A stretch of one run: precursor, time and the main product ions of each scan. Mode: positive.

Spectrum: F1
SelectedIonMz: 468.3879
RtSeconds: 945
peaks:
  - [88.1130, 18]
  - [102.1303, 7]
  - [133.0856, 5]
  - [220.9687, 5]
  - [263.0225, 12]
  - [283.1731, 17]
  - [325.1411, 4]
  - [451.3554, 47]
  - [451.4546, 23]
  - [468.3833, 100]

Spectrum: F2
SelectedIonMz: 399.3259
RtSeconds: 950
peaks:
  - [173.0957, 5]
  - [256.9640, 13]
  - [274.9735, 4]
  - [299.1631, 6]
  - [338.9667, 37]
  - [339.1554, 6]
  - [356.9753, 8]
  - [381.3148, 20]
  - [382.3716, 6]
  - [399.3237, 100]

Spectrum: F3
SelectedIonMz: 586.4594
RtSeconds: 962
peaks:
  - [89.0585, 3]
  - [133.0856, 3]
  - [177.1147, 4]
  - [195.0334, 2]
  - [287.2584, 2]
  - [313.2713, 5]
  - [415.2510, 4]
  - [551.4976, 22]
  - [569.4223, 19]
  - [586.4525, 100]

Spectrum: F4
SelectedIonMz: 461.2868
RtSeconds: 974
peaks:
  - [296.9609, 20]
  - [327.2291, 37]
  - [355.2318, 22]
  - [358.9478, 8]
  - [373.2384, 31]
  - [400.9043, 12]
  - [400.9319, 9]
  - [400.9877, 30]
  - [401.2356, 62]
  - [461.2875, 100]

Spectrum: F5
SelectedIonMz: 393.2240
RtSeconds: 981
peaks:
  - [71.0873, 5]
  - [113.1333, 4]
  - [149.0231, 100]
  - [150.0264, 95]
  - [151.0282, 58]
  - [167.0331, 15]
  - [168.0375, 13]
  - [169.0386, 11]
  - [280.1623, 7]
  - [281.1643, 10]

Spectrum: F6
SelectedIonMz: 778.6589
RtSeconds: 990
peaks:
  - [221.0475, 11]
  - [237.0419, 9]
  - [461.2977, 4]
  - [473.3278, 11]
  - [491.3402, 20]
  - [725.6095, 5]
  - [731.5893, 4]
  - [743.6179, 100]
  - [761.6288, 27]
  - [778.6568, 85]

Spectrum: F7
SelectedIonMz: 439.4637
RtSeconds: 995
peaks:
  - [88.1133, 100]
  - [102.1291, 15]
  - [214.9548, 15]
  - [239.1410, 12]
  - [256.9624, 14]
  - [319.1960, 10]
  - [352.3549, 18]
  - [357.1425, 10]
  - [422.3563, 13]
  - [439.4627, 44]

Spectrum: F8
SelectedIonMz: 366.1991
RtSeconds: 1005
peaks:
  - [88.1132, 52]
  - [201.0456, 12]
  - [279.0924, 100]
  - [295.2263, 3]
  - [331.2589, 4]
  - [349.2570, 2]
  - [349.2947, 5]
  - [366.1965, 15]

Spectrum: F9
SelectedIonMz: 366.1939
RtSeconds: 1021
peaks:
  - [88.1132, 54]
  - [201.0463, 12]
  - [279.0935, 100]
  - [295.2267, 3]
  - [331.2613, 3]
  - [349.2568, 3]
  - [349.2950, 5]
  - [366.1961, 18]

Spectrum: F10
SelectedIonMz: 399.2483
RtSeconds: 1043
peaks:
  - [173.0957, 9]
  - [256.9631, 36]
  - [274.9771, 11]
  - [296.2955, 9]
  - [299.1584, 7]
  - [338.9667, 100]
  - [339.1538, 10]
  - [356.9765, 18]
  - [381.3142, 44]
  - [399.2498, 58]

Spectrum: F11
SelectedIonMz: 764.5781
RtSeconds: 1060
peaks:
  - [102.1287, 11]
  - [413.2688, 1]
  - [579.5321, 17]
  - [616.1848, 1]
  - [617.1755, 3]
  - [764.5707, 100]

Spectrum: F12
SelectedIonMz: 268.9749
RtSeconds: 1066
peaks:
  - [104.9924, 7]
  - [164.9545, 6]
  - [166.9519, 59]
  - [184.9615, 22]
  - [186.9941, 7]
  - [194.9581, 18]
  - [210.9293, 2]
  - [251.2004, 2]
  - [251.9685, 3]
  - [268.9773, 100]

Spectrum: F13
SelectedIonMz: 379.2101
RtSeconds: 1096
peaks:
  - [149.0233, 15]
  - [172.9434, 14]
  - [214.9539, 100]
  - [232.9696, 30]
  - [256.9637, 40]
  - [256.9977, 13]
  - [258.9616, 22]
  - [274.9790, 13]
  - [275.0218, 13]
  - [276.9719, 11]

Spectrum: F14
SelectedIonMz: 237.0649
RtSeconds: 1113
peaks:
  - [98.9757, 100]
  - [116.9647, 6]
  - [116.9854, 9]
  - [158.9944, 56]
  - [159.0315, 27]
  - [177.0058, 11]
  - [177.0442, 8]
  - [195.0354, 7]
  - [219.0190, 12]
  - [219.0505, 10]

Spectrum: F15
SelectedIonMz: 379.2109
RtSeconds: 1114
peaks:
  - [149.0233, 17]
  - [172.9435, 20]
  - [214.9529, 100]
  - [232.9639, 20]
  - [256.9640, 32]
  - [258.9409, 8]
  - [258.9634, 11]
  - [274.9772, 13]
  - [275.0121, 10]
  - [319.0045, 7]

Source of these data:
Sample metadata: run type: pooled QC; method: reversed phase LC-QTOF
Project: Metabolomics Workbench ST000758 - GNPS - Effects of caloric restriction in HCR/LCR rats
